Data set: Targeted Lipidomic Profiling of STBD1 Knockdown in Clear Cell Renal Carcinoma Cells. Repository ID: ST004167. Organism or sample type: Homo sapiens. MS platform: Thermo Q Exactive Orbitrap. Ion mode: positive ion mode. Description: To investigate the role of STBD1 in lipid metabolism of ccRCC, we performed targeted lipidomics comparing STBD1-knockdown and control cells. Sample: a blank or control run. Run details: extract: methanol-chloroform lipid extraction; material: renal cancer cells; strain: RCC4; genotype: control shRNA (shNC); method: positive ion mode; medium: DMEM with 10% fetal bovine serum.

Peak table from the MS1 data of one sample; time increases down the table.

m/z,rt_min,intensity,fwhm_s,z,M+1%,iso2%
574.5566,10.91,7.4e4,6,-,-,-
640.5666,10.91,6.9e4,6,-,-,-
631.5662,10.91,5.9e4,10,-,-,-
733.7521,10.91,5.8e4,50,-,-,-
1604.1600,10.91,4.6e4,8,-,-,-
830.5234,10.91,4.6e4,10,-,-,-
706.5385,10.91,3.4e4,19,-,-,-
888.5056,10.91,3.0e4,11,-,-,-
356.2794,10.91,3.0e4,36,-,-,-
576.4184,10.91,2.5e4,19,-,-,-
716.5598,10.94,3.7e5,10,1,46,-
858.5222,10.94,2.5e5,13,1,52,-
794.5676,10.94,1.9e5,14,1,53,-
980.7023,10.94,1.7e5,6,-,-,-
787.6709,10.94,1.6e5,10,-,-,-
848.4935,10.94,8.7e4,13,-,-,-
535.5930,10.94,8.3e4,7,-,-,-
369.3519,10.94,7.7e4,8,-,-,-
806.6057,10.94,6.8e4,10,-,-,-
665.5359,10.94,4.8e4,13,-,-,-
920.4928,10.94,4.2e4,11,-,-,-
994.7181,10.94,4.1e4,8,-,-,-
884.5363,10.94,3.9e4,18,-,-,-
787.5301,10.94,3.3e4,6,-,-,-
460.2698,10.94,2.9e4,19,-,-,-
756.5510,10.94,2.8e4,8,-,-,-
262.1802,10.94,2.5e4,39,-,-,-
208.1333,10.94,2.3e4,19,-,-,-
1287.8306,10.97,4.7e5,7,1,71,27
808.6678,10.97,2.2e5,8,-,-,-
632.6351,10.97,1.4e5,7,1,53,-
761.6549,10.97,1.4e5,10,1,49,-
812.7017,10.97,1.3e5,7,-,-,-
563.4437,10.97,1.2e5,10,-,-,-
783.6351,10.97,1.1e5,7,-,-,-
1309.8116,10.97,1.1e5,7,1,75,-
794.6873,10.97,9.9e4,7,-,-,-
738.5420,10.97,7.6e4,11,-,-,-
816.5506,10.97,7.5e4,19,1,48,-
1247.8394,10.97,6.6e4,5,-,-,-
650.6458,10.97,5.3e4,7,-,-,-
428.3852,10.97,4.9e4,16,-,-,-
916.4811,10.97,4.6e4,13,-,-,-
722.5295,10.97,4.4e4,26,-,-,-
974.7513,10.97,3.9e4,7,-,-,-
536.6142,10.99,7.2e4,7,-,-,-
835.6666,10.99,3.5e4,23,-,-,-
612.5929,10.99,3.4e4,8,-,-,-
799.5441,10.99,3.1e4,13,-,-,-
805.6371,11.02,2.3e5,8,-,-,-
732.7464,11.02,1.2e5,52,-,-,-
662.6934,11.02,1.1e5,11,1,58,-
739.5716,11.02,9.9e4,8,-,-,-
561.6093,11.02,6.5e4,6,-,-,-
764.6420,11.02,3.6e4,6,-,-,-
806.8200,11.05,1.3e5,31,1,59,15
599.4921,11.05,1.1e5,11,2,66,-
623.6452,11.05,1.1e5,6,1,53,-
454.9231,11.05,8.6e4,5,-,-,-
577.4811,11.05,6.9e4,6,-,-,-
673.5169,11.05,4.3e4,6,-,-,-
733.7272,11.05,3.7e4,6,-,-,-
643.5193,11.05,2.7e4,6,-,-,-
403.9135,11.05,2.5e4,15,-,-,-
678.5282,11.07,1.8e5,8,1,50,-
799.6709,11.07,1.5e5,11,1,61,18
821.6553,11.07,4.9e4,15,-,-,-
352.8979,11.07,3.2e4,24,-,-,-
946.5741,11.07,3.0e4,18,-,-,-
1198.0929,11.10,5.1e5,8,1,66,-
609.5349,11.10,4.9e5,8,-,-,-
605.5858,11.10,1.9e5,6,1,35,-
848.6543,11.10,1.1e5,18,1,61,-
668.4997,11.10,8.7e4,6,-,-,-
299.2583,11.10,8.7e4,8,-,-,-
813.6857,11.10,8.5e4,15,1,49,-
346.3333,11.10,6.1e4,6,-,-,-
625.5075,11.10,4.3e4,6,-,-,-
1197.7983,11.10,4.1e4,6,-,-,-
662.5729,11.10,3.4e4,8,-,-,-
708.5140,11.10,3.0e4,26,-,-,-
356.9097,11.10,2.6e4,24,-,-,-
414.2701,11.10,2.6e4,34,-,-,-
265.0036,11.10,2.4e4,34,-,-,-
603.4971,11.13,1.5e5,8,1,41,-
667.5283,11.13,1.4e5,10,-,-,-
420.8856,11.13,3.6e4,24,-,-,-
424.8974,11.13,2.6e4,26,-,-,-
740.5568,11.13,2.4e4,6,-,-,-
568.5674,11.15,5.8e5,8,1,39,-
798.6014,11.15,9.1e4,16,1,43,-
777.7759,11.15,2.8e4,50,-,-,-
943.6262,11.15,2.5e4,11,-,-,-
649.5177,11.18,3.5e5,7,1,43,-
565.5678,11.18,3.1e5,7,1,35,-
587.5496,11.18,1.7e5,7,1,42,-
666.5807,11.18,1.5e5,7,1,51,-
666.6879,11.18,1.2e5,8,-,-,-
666.6413,11.18,8.5e4,11,1,64,-
629.5130,11.18,8.3e4,10,1,35,-
665.4918,11.18,7.5e4,6,-,-,-
804.5907,11.18,5.8e4,8,1,46,-
661.6147,11.18,5.0e4,13,1,45,-
867.6675,11.18,4.9e4,28,-,-,-
802.5767,11.18,4.6e4,18,-,-,-
644.5991,11.18,3.2e4,7,-,-,-
1134.7897,11.21,5.6e5,8,1,70,27
1470.9444,11.21,1.0e5,6,1,82,-
1116.7790,11.21,1.0e5,6,1,59,-
630.6190,11.21,8.7e4,6,1,44,-
1492.9254,11.21,8.6e4,6,1,84,-
825.6192,11.21,4.4e4,18,-,-,-
1224.7587,11.21,3.8e4,6,-,-,-
1214.7305,11.21,3.6e4,6,-,-,-
675.5333,11.21,3.1e4,10,-,-,-
824.5556,11.21,2.5e4,21,-,-,-
802.6332,11.24,4.4e5,18,1,52,-
754.5757,11.24,2.9e5,8,1,39,-
794.6046,11.24,2.1e5,16,1,46,-
828.6491,11.24,1.9e5,16,1,59,-
660.6778,11.24,6.6e4,8,-,-,-
776.5593,11.24,6.5e4,10,-,-,-
776.7723,11.24,5.7e4,42,-,-,-
798.5421,11.24,5.3e4,10,1,42,-
850.6304,11.24,4.1e4,10,1,62,-
604.6041,11.24,3.2e4,6,-,-,-
623.6197,11.24,2.3e4,6,-,-,-
780.6333,11.26,6.0e5,6,1,44,-
806.6490,11.26,3.7e5,8,1,47,14
758.6516,11.26,2.2e5,6,1,50,-
1108.7735,11.26,2.0e5,6,1,61,24
1130.7560,11.26,1.7e5,6,1,77,-
784.6673,11.26,1.3e5,6,1,57,-
536.6139,11.26,1.2e5,6,1,42,-
866.6646,11.26,8.2e4,24,-,-,-
660.5907,11.26,3.1e4,7,-,-,-
717.5658,11.29,1.1e5,8,-,-,-
731.7147,11.29,1.1e5,8,1,51,-
1267.8635,11.29,7.7e4,7,1,89,-
1289.8452,11.29,5.6e4,7,-,-,-
712.6104,11.29,4.7e4,7,1,44,-
862.5921,11.29,2.8e4,15,-,-,-
272.9698,11.29,2.3e4,52,-,-,-
490.4467,11.29,2.2e4,11,-,-,-
828.5907,11.32,1.6e5,10,1,47,-
850.5718,11.32,1.1e5,10,1,53,21
713.7043,11.32,4.5e4,10,-,-,-
715.7194,11.32,3.0e4,7,-,-,-
691.5285,11.35,3.5e5,8,1,45,-
686.5737,11.35,1.2e5,7,-,-,-
707.4998,11.35,1.1e5,8,1,58,-
602.5492,11.35,9.2e4,7,1,30,-
899.7394,11.35,8.4e4,7,1,58,-
701.4106,11.35,2.7e4,28,-,-,-
906.5781,11.35,2.6e4,7,-,-,-
721.5079,11.35,2.2e4,13,-,-,-
618.5805,11.38,3.8e5,7,1,44,-
796.6660,11.38,1.3e5,7,1,55,-
838.5919,11.38,9.0e4,16,1,54,-
783.6096,11.38,5.8e4,8,-,-,-
790.5625,11.38,4.2e4,67,-,-,-
818.6490,11.40,5.1e5,8,1,51,14
850.6708,11.40,3.5e5,16,1,51,13
1134.7893,11.40,1.1e5,7,1,62,-
828.6934,11.40,1.0e5,7,-,-,-
778.6557,11.40,7.8e4,8,-,-,-
855.5818,11.40,3.3e4,16,1,66,-
854.6643,11.40,2.4e4,16,-,-,-
704.5595,11.43,2.9e5,11,1,43,-
726.5407,11.43,8.0e4,8,1,44,-
748.5308,11.43,4.7e4,8,-,-,-
377.3265,11.43,2.5e4,34,-,-,-
824.6572,11.46,1.6e5,8,1,42,-
611.5618,11.46,1.6e5,6,-,-,-
792.6333,11.46,1.5e5,6,1,46,-
785.2337,11.46,1.2e5,8,1,74,-
636.6408,11.46,1.2e5,6,-,-,-
480.5146,11.46,7.9e4,8,-,-,-
778.5736,11.46,7.2e4,8,-,-,-
798.5994,11.46,7.0e4,6,-,-,-
800.5547,11.46,3.6e4,23,-,-,-
932.5946,11.46,3.2e4,11,-,-,-
311.2580,11.46,2.3e4,34,-,-,-
693.5418,11.48,3.4e5,7,1,46,-
954.7249,11.48,3.3e5,7,1,52,-
630.6190,11.48,2.6e5,7,1,44,-
756.5910,11.48,2.3e5,21,1,43,-
832.6642,11.48,1.7e5,13,1,46,-
648.6295,11.48,1.2e5,7,1,50,-
864.6075,11.48,1.2e5,15,1,54,-
688.5879,11.48,1.1e5,7,-,-,-
1062.7053,11.48,1.1e5,7,-,-,-
812.5944,11.48,9.9e4,10,1,53,-
709.5168,11.48,8.9e4,7,-,-,-
822.6355,11.48,8.5e4,24,-,-,-
832.4985,11.48,7.5e4,11,-,-,-
1052.6757,11.48,6.7e4,7,1,60,-
654.5823,11.48,6.0e4,7,-,-,-
830.6037,11.48,5.6e4,14,-,-,-
810.6816,11.48,5.5e4,16,-,-,-
